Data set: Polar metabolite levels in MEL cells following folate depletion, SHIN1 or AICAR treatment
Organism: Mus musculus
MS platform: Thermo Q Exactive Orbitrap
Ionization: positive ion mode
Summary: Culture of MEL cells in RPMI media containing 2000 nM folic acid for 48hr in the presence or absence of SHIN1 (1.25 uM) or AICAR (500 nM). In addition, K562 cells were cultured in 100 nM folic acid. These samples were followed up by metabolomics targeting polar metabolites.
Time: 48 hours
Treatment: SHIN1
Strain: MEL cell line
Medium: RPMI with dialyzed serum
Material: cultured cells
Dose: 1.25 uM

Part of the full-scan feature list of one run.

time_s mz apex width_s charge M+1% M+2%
211 440.177 3.8e5 6 - - -
211 186.040 3.5e5 20 - - -
211 241.081 3.4e5 7 - - -
211 376.140 3.4e5 10 - - -
211 185.159 3.2e5 14 - - -
211 128.034 3.1e5 21 - - -
211 403.066 3.1e5 17 - - -
211 420.114 3.1e5 17 - - -
211 358.076 3.0e5 4 - - -
211 412.162 2.8e5 14 - - -
211 381.086 2.7e5 9 - - -
211 593.094 2.6e5 11 - - -
211 678.507 2.4e5 7 - - -
211 377.136 9.1e5 16 1 11 28
211 377.163 2.9e5 14 - - -
212 119.034 2.0e6 13 - - -
212 365.113 1.7e6 13 1 22 -
212 186.090 1.5e6 17 - - -
212 171.040 9.9e5 14 - - -
212 193.078 8.6e5 17 - - -
212 380.136 7.6e5 14 1 18 -
212 105.055 7.6e5 11 - - -
212 564.120 5.2e5 17 - - -
212 329.133 5.2e5 14 - - -
212 326.151 5.0e5 12 - - -
212 525.138 4.9e5 14 - - -
212 397.114 4.8e5 10 - - -
212 153.066 4.6e5 11 - - -
212 387.151 4.1e5 13 - - -
212 256.082 3.8e5 5 - - -
212 244.043 3.7e5 13 - - -
212 213.124 3.0e5 11 - - -
212 271.116 2.9e5 6 - - -
212 524.141 2.8e5 10 - - -
212 274.092 2.7e5 10 - - -
214 398.110 1.4e6 20 1 11 -
214 120.068 8.8e5 14 - - -
214 283.093 5.1e5 18 - - -
214 364.116 4.2e5 13 - - -
214 397.126 3.7e5 13 - - -
